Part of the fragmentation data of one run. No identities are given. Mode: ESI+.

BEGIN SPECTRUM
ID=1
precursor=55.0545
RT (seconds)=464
Ion m/z & Height [%] \\
55.054 & 100 \\
53.039 & 37 \\
53.002 & 19 \\
51.023 & 1 \\
END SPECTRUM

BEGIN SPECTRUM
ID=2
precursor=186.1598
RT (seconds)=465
Ion m/z & Height [%] \\
163.054 & 100 \\
113.963 & 65 \\
114.055 & 55 \\
85.028 & 53 \\
126.055 & 44 \\
168.910 & 34 \\
102.049 & 31 \\
102.880 & 31 \\
84.959 & 30 \\
124.121 & 29 \\
END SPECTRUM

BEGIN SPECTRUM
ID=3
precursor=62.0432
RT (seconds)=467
Ion m/z & Height [%] \\
62.043 & 100 \\
59.521 & 11 \\
END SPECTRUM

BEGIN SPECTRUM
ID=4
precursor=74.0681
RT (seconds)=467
Ion m/z & Height [%] \\
56.058 & 100 \\
74.068 & 22 \\
56.050 & 18 \\
71.029 & 14 \\
59.521 & 11 \\
68.526 & 10 \\
57.034 & 8 \\
54.042 & 4 \\
END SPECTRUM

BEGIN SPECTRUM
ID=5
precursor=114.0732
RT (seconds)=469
Ion m/z & Height [%] \\
72.937 & 100 \\
90.948 & 68 \\
91.057 & 20 \\
108.958 & 18 \\
73.047 & 4 \\
72.081 & 3 \\
END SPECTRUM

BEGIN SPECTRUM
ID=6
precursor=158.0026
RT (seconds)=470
Ion m/z & Height [%] \\
125.002 & 100 \\
106.992 & 30 \\
97.007 & 21 \\
111.968 & 12 \\
112.076 & 6 \\
70.942 & 5 \\
129.979 & 5 \\
112.112 & 4 \\
134.972 & 4 \\
78.997 & 3 \\
116.961 & 3 \\
115.964 & 3 \\
END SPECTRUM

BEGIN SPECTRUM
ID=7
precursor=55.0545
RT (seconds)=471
Ion m/z & Height [%] \\
55.054 & 100 \\
53.039 & 34 \\
53.002 & 19 \\
51.023 & 1 \\
END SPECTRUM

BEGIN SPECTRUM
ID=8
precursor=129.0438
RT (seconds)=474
Ion m/z & Height [%] \\
55.935 & 100 \\
88.968 & 18 \\
70.958 & 5 \\
106.979 & 4 \\
END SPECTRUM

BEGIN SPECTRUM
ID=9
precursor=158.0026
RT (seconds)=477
Ion m/z & Height [%] \\
125.002 & 100 \\
106.992 & 28 \\
97.007 & 20 \\
111.969 & 11 \\
129.979 & 6 \\
78.997 & 5 \\
70.065 & 5 \\
112.076 & 4 \\
134.972 & 4 \\
112.112 & 4 \\
158.002 & 4 \\
141.001 & 3 \\
116.967 & 3 \\
92.109 & 3 \\
END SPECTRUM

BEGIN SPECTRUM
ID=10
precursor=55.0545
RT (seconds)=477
Ion m/z & Height [%] \\
55.054 & 100 \\
53.039 & 32 \\
53.002 & 19 \\
51.023 & 2 \\
END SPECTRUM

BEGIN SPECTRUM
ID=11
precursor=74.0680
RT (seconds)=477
Ion m/z & Height [%] \\
56.058 & 100 \\
74.068 & 27 \\
56.050 & 17 \\
71.029 & 11 \\
59.521 & 11 \\
68.526 & 10 \\
57.034 & 6 \\
END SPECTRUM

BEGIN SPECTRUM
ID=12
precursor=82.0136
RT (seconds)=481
Ion m/z & Height [%] \\
71.029 & 100 \\
56.965 & 38 \\
80.034 & 36 \\
58.998 & 20 \\
77.008 & 15 \\
53.002 & 8 \\
55.018 & 3 \\
END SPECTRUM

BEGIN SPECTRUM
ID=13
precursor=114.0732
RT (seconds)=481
Ion m/z & Height [%] \\
72.937 & 100 \\
90.948 & 64 \\
91.057 & 24 \\
108.958 & 18 \\
73.047 & 6 \\
END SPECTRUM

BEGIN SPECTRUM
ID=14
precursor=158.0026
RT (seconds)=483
Ion m/z & Height [%] \\
125.002 & 100 \\
97.007 & 25 \\
106.992 & 22 \\
111.968 & 12 \\
129.979 & 8 \\
78.997 & 5 \\
134.972 & 4 \\
112.075 & 3 \\
130.065 & 3 \\
115.964 & 3 \\
END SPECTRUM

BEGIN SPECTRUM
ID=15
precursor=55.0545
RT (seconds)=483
Ion m/z & Height [%] \\
55.055 & 100 \\
53.039 & 40 \\
53.002 & 18 \\
51.023 & 1 \\
END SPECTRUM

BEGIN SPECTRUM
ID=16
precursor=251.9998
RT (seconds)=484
Ion m/z & Height [%] \\
205.994 & 100 \\
206.117 & 37 \\
193.049 & 19 \\
252.000 & 10 \\
234.972 & 9 \\
192.963 & 9 \\
188.106 & 5 \\
216.963 & 5 \\
199.107 & 4 \\
149.096 & 3 \\
END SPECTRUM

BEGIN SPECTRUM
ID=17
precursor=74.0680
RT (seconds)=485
Ion m/z & Height [%] \\
56.058 & 100 \\
74.068 & 24 \\
59.521 & 21 \\
68.526 & 17 \\
56.050 & 15 \\
71.029 & 10 \\
54.042 & 6 \\
69.027 & 5 \\
59.997 & 4 \\
57.034 & 4 \\
END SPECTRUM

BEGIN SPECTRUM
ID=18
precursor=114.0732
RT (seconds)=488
Ion m/z & Height [%] \\
72.937 & 100 \\
90.948 & 65 \\
91.057 & 25 \\
108.958 & 17 \\
73.047 & 7 \\
END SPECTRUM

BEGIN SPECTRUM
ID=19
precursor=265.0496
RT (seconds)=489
Ion m/z & Height [%] \\
221.041 & 100 \\
218.041 & 43 \\
265.050 & 37 \\
190.027 & 13 \\
235.051 & 12 \\
177.024 & 12 \\
247.039 & 8 \\
189.043 & 7 \\
183.073 & 5 \\
164.020 & 4 \\
200.031 & 4 \\
212.071 & 4 \\
203.031 & 4 \\
229.027 & 4 \\
203.055 & 3 \\
END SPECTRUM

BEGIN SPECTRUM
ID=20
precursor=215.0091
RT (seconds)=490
Ion m/z & Height [%] \\
169.017 & 100 \\
73.063 & 59 \\
134.048 & 26 \\
74.096 & 8 \\
215.011 & 8 \\
201.006 & 5 \\
120.021 & 5 \\
END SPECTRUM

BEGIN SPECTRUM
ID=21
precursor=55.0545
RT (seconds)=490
Ion m/z & Height [%] \\
55.055 & 100 \\
53.039 & 35 \\
53.003 & 18 \\
51.023 & 2 \\
END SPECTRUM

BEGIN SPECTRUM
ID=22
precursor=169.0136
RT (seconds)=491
Ion m/z & Height [%] \\
90.010 & 100 \\
125.987 & 94 \\
169.014 & 36 \\
73.063 & 31 \\
108.960 & 8 \\
90.947 & 6 \\
146.961 & 6 \\
113.964 & 5 \\
128.950 & 5 \\
55.935 & 4 \\
61.925 & 4 \\
END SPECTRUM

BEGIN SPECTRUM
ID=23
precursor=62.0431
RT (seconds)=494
Ion m/z & Height [%] \\
62.043 & 100 \\
59.521 & 11 \\
51.144 & 4 \\
END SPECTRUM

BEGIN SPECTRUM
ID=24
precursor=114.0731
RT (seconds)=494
Ion m/z & Height [%] \\
72.937 & 100 \\
90.948 & 63 \\
91.057 & 27 \\
108.958 & 16 \\
73.047 & 6 \\
END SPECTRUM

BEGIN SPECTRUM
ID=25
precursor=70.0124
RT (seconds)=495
Ion m/z & Height [%] \\
56.965 & 100 \\
67.510 & 32 \\
END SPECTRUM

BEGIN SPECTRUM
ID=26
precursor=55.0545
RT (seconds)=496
Ion m/z & Height [%] \\
55.054 & 100 \\
53.039 & 37 \\
53.003 & 22 \\
51.023 & 3 \\
END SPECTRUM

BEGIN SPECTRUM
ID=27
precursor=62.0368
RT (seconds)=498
Ion m/z & Height [%] \\
62.037 & 100 \\
59.521 & 12 \\
51.961 & 7 \\
54.409 & 7 \\
END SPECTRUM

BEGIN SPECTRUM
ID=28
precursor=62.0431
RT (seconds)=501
Ion m/z & Height [%] \\
62.043 & 100 \\
59.521 & 4 \\
53.444 & 3 \\
END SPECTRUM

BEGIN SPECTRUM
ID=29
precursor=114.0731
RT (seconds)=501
Ion m/z & Height [%] \\
72.937 & 100 \\
90.948 & 67 \\
91.057 & 33 \\
108.958 & 16 \\
73.047 & 8 \\
71.029 & 4 \\
END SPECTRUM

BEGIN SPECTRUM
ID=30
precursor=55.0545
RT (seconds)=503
Ion m/z & Height [%] \\
55.054 & 100 \\
53.039 & 38 \\
53.003 & 19 \\
51.023 & 1 \\
END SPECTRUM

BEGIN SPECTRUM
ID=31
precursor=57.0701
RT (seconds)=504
Ion m/z & Height [%] \\
53.002 & 100 \\
53.998 & 17 \\
END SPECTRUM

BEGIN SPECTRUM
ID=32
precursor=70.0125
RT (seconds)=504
Ion m/z & Height [%] \\
56.965 & 100 \\
67.510 & 26 \\
END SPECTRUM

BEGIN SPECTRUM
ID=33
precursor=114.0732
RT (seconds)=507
Ion m/z & Height [%] \\
72.937 & 100 \\
90.948 & 67 \\
91.057 & 34 \\
108.958 & 15 \\
70.065 & 12 \\
73.047 & 8 \\
71.029 & 7 \\
END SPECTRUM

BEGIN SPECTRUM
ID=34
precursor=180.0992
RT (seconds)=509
Ion m/z & Height [%] \\
180.099 & 100 \\
152.070 & 20 \\
108.044 & 10 \\
114.971 & 7 \\
113.964 & 6 \\
88.021 & 6 \\
79.015 & 5 \\
END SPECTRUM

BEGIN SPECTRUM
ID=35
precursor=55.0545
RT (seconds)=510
Ion m/z & Height [%] \\
55.055 & 100 \\
53.039 & 42 \\
53.002 & 22 \\
51.023 & 2 \\
END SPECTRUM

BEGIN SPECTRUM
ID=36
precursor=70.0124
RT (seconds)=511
Ion m/z & Height [%] \\
56.965 & 100 \\
67.510 & 28 \\
58.505 & 5 \\
68.050 & 4 \\
53.039 & 3 \\
END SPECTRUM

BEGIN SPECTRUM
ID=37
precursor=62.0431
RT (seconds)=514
Ion m/z & Height [%] \\
62.043 & 100 \\
59.521 & 12 \\
51.998 & 3 \\
END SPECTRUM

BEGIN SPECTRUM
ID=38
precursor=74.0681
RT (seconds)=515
Ion m/z & Height [%] \\
56.058 & 100 \\
74.068 & 23 \\
59.521 & 22 \\
56.050 & 20 \\
68.526 & 20 \\
57.034 & 9 \\
71.029 & 6 \\
END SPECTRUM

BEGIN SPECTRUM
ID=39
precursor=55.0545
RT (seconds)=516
Ion m/z & Height [%] \\
55.055 & 100 \\
53.039 & 35 \\
53.003 & 17 \\
END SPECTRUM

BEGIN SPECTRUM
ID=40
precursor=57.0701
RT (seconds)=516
Ion m/z & Height [%] \\
53.003 & 100 \\
END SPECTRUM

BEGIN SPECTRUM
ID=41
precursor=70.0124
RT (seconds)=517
Ion m/z & Height [%] \\
56.965 & 100 \\
67.510 & 21 \\
58.505 & 4 \\
53.002 & 3 \\
END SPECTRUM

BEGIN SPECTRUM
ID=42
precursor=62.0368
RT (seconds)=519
Ion m/z & Height [%] \\
62.037 & 100 \\
59.521 & 13 \\
57.600 & 5 \\
58.426 & 5 \\
50.918 & 4 \\
END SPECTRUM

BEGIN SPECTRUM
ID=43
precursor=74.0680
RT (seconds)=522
Ion m/z & Height [%] \\
56.058 & 100 \\
74.068 & 27 \\
56.050 & 21 \\
59.521 & 17 \\
68.526 & 17 \\
71.029 & 16 \\
60.022 & 8 \\
57.045 & 6 \\
55.935 & 5 \\
END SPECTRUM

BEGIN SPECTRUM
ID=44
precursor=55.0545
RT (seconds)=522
Ion m/z & Height [%] \\
55.055 & 100 \\
53.039 & 38 \\
53.002 & 16 \\
51.023 & 3 \\
END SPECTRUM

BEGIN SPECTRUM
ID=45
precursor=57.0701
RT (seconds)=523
Ion m/z & Height [%] \\
53.003 & 100 \\
END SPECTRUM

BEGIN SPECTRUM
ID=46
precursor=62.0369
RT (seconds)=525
Ion m/z & Height [%] \\
62.037 & 100 \\
59.521 & 16 \\
52.401 & 7 \\
END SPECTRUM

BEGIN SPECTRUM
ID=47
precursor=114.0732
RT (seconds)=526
Ion m/z & Height [%] \\
72.937 & 100 \\
90.948 & 65 \\
91.057 & 32 \\
108.958 & 17 \\
73.047 & 8 \\
END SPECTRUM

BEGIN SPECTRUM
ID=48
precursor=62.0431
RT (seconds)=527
Ion m/z & Height [%] \\
62.043 & 100 \\
59.521 & 8 \\
59.530 & 5 \\
50.928 & 4 \\
57.430 & 4 \\
END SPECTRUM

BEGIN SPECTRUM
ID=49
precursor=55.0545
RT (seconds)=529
Ion m/z & Height [%] \\
55.055 & 100 \\
53.039 & 36 \\
53.003 & 20 \\
51.023 & 1 \\
END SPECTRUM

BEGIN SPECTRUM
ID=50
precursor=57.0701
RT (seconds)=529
Ion m/z & Height [%] \\
53.003 & 100 \\
END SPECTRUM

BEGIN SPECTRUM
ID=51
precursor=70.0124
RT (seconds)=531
Ion m/z & Height [%] \\
56.965 & 100 \\
67.510 & 25 \\
58.505 & 4 \\
END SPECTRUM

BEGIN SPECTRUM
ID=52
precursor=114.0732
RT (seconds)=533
Ion m/z & Height [%] \\
72.937 & 100 \\
90.948 & 66 \\
91.057 & 40 \\
108.958 & 18 \\
73.047 & 10 \\
72.081 & 3 \\
END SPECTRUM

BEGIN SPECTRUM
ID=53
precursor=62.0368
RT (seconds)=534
Ion m/z & Height [%] \\
62.037 & 100 \\
59.522 & 9 \\
57.959 & 7 \\
57.591 & 6 \\
END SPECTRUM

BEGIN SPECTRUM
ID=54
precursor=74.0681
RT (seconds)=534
Ion m/z & Height [%] \\
56.058 & 100 \\
56.050 & 29 \\
74.068 & 27 \\
59.521 & 19 \\
68.526 & 18 \\
71.029 & 14 \\
57.034 & 12 \\
60.520 & 11 \\
64.949 & 5 \\
END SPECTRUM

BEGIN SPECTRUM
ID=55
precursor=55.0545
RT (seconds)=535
Ion m/z & Height [%] \\
55.054 & 100 \\
53.039 & 37 \\
53.002 & 21 \\
51.023 & 1 \\
END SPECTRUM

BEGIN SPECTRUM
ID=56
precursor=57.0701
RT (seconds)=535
Ion m/z & Height [%] \\
53.003 & 100 \\
END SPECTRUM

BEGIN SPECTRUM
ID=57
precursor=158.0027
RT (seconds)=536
Ion m/z & Height [%] \\
125.002 & 100 \\
106.992 & 25 \\
97.008 & 23 \\
131.018 & 19 \\
116.962 & 6 \\
134.973 & 6 \\
111.968 & 6 \\
112.076 & 5 \\
112.112 & 5 \\
115.964 & 4 \\
129.978 & 4 \\
133.974 & 4 \\
130.065 & 4 \\
70.065 & 4 \\
75.935 & 3 \\
88.952 & 3 \\
END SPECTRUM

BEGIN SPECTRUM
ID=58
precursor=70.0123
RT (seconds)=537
Ion m/z & Height [%] \\
56.965 & 100 \\
67.510 & 23 \\
58.505 & 7 \\
53.039 & 3 \\
END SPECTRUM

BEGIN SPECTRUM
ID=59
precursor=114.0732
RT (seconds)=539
Ion m/z & Height [%] \\
72.937 & 100 \\
90.948 & 67 \\
91.057 & 45 \\
108.958 & 16 \\
73.047 & 11 \\
END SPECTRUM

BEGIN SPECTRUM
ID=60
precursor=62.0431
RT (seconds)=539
Ion m/z & Height [%] \\
62.043 & 100 \\
59.521 & 11 \\
50.499 & 4 \\
51.140 & 4 \\
END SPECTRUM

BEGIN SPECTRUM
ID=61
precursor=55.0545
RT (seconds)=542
Ion m/z & Height [%] \\
55.054 & 100 \\
53.039 & 38 \\
53.003 & 19 \\
51.023 & 2 \\
END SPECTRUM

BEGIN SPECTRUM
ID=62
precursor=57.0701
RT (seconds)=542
Ion m/z & Height [%] \\
53.002 & 100 \\
END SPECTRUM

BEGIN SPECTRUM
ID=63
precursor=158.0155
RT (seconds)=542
Ion m/z & Height [%] \\
131.018 & 100 \\
125.002 & 67 \\
106.992 & 21 \\
131.060 & 20 \\
97.007 & 19 \\
134.972 & 7 \\
111.968 & 6 \\
112.076 & 4 \\
78.997 & 3 \\
115.964 & 3 \\
89.992 & 3 \\
END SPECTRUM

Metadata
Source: Homo sapiens
This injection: method: LC-MS/MS positive, data-dependent MS2 setting IE2; material: plasma
Study: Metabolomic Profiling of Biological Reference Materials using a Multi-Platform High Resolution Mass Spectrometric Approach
